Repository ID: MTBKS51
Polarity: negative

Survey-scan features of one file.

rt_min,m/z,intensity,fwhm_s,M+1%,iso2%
15.23,439.264,2.3e1,4,-,-
15.23,160.840,2.3e1,7,-,-
15.23,681.525,2.2e1,3,-,-
15.23,153.870,1.5e1,9,-,-
15.23,794.620,1.1e1,4,-,-
15.24,112.983,2.2e1,3,-,-
15.25,669.505,4.8e1,5,-,-
15.25,136.892,4.2e1,7,-,-
15.25,180.862,1.6e1,2,-,-
15.25,310.748,1.6e1,5,-,-
15.25,234.815,1.4e1,5,-,-
15.25,986.611,1.4e1,5,-,-
15.25,709.540,1.1e1,4,-,-
15.26,210.815,1.7e1,5,-,-
15.26,1001.524,1.1e1,2,-,-
15.26,199.854,3.3e1,4,-,-
15.26,118.900,1.7e1,3,-,-
15.27,208.825,3.1e1,7,-,-
15.27,885.686,3.0e1,4,-,-
15.28,197.809,4.5e1,5,-,-
15.28,899.655,3.9e1,13,-,-
15.28,1015.577,2.9e1,4,-,-
15.28,981.596,2.9e1,5,-,-
15.28,988.573,1.9e1,4,-,-
15.28,927.659,1.2e1,4,-,-
15.28,482.324,1.1e1,6,-,-
15.29,162.838,3.9e1,5,-,-
15.29,945.637,3.0e1,7,-,-
15.29,306.751,1.2e1,5,-,-
15.29,1048.547,1.2e1,3,-,-
15.31,890.696,6.1e1,6,-,-
15.31,160.844,3.4e1,4,-,-
15.31,670.506,3.1e1,4,-,-
15.31,299.255,1.7e1,5,-,-
15.31,486.281,1.6e1,5,-,-
15.31,713.501,3.0e1,6,-,-
15.31,700.489,1.4e1,4,-,-
15.32,293.179,5.6e1,4,-,-
15.32,683.512,5.4e1,8,-,-
15.32,162.840,4.6e1,11,-,-
15.32,451.336,4.5e1,6,-,-
15.32,195.813,3.4e1,10,-,-
15.32,977.594,3.1e1,9,-,-
15.32,944.627,2.6e1,9,-,-
15.32,983.585,1.8e1,5,-,-
15.32,909.670,1.7e1,3,-,-
15.32,930.687,1.2e1,4,-,-
15.33,669.504,5.5e1,3,-,-
15.33,113.925,1.6e1,9,-,-
15.33,529.418,7.6e0,4,-,-
15.34,919.677,4.2e1,4,-,-
15.34,425.266,3.0e1,9,-,-
15.34,396.255,1.5e1,2,-,-
15.34,992.579,1.3e1,3,-,-
15.34,249.147,1.0e1,3,-,-
15.34,523.360,1.0e1,3,-,-
15.35,168.835,6.9e1,22,-,-
15.35,199.850,5.3e1,10,-,-
15.35,200.855,3.1e1,20,-,-
15.35,480.364,2.6e1,6,-,-
15.35,981.578,2.0e1,4,-,-
15.35,1005.621,1.8e1,4,-,-
15.36,479.368,6.8e1,8,-,-
15.36,904.691,6.5e1,5,-,-
15.36,987.603,3.6e1,4,-,-
15.36,985.607,3.1e1,4,-,-
15.36,127.872,1.6e1,4,-,-
15.36,765.612,1.6e1,6,-,-
15.36,1020.566,1.3e1,5,-,-
15.36,406.275,6.5e1,6,-,-
15.36,1015.554,3.4e1,10,-,-
15.36,977.569,3.3e1,4,-,-
15.36,208.821,2.3e1,3,-,-
15.36,931.695,2.0e1,8,-,-
15.36,153.870,1.6e1,6,-,-
15.36,135.893,1.5e1,8,-,-
15.36,914.678,1.3e1,5,-,-
15.36,206.829,1.2e1,5,-,-
15.37,684.515,3.8e1,7,-,-
15.37,125.927,3.1e1,17,-,-
15.37,713.179,2.3e1,6,-,-
15.38,406.269,5.7e1,27,-,-
15.38,407.269,3.2e1,8,-,-
15.38,979.581,3.0e1,7,-,-
15.38,918.680,2.8e1,5,-,-
15.38,981.602,1.9e1,5,-,-
15.38,949.651,1.2e1,4,-,-
15.38,294.177,1.2e1,5,-,-
15.39,263.167,6.7e1,3,24,-
15.39,197.812,5.5e1,5,-,-
15.39,367.238,2.8e1,5,-,-
15.39,921.686,1.8e1,3,-,-
15.40,885.667,4.6e1,12,-,-
15.40,945.615,3.2e1,3,-,-
15.41,479.374,6.3e1,4,-,-
15.41,136.891,4.8e1,6,-,-
15.41,845.619,2.6e1,6,-,-
15.42,874.671,3.7e1,5,-,-
15.42,1026.546,3.5e1,5,-,-
15.42,978.578,3.2e1,4,-,-
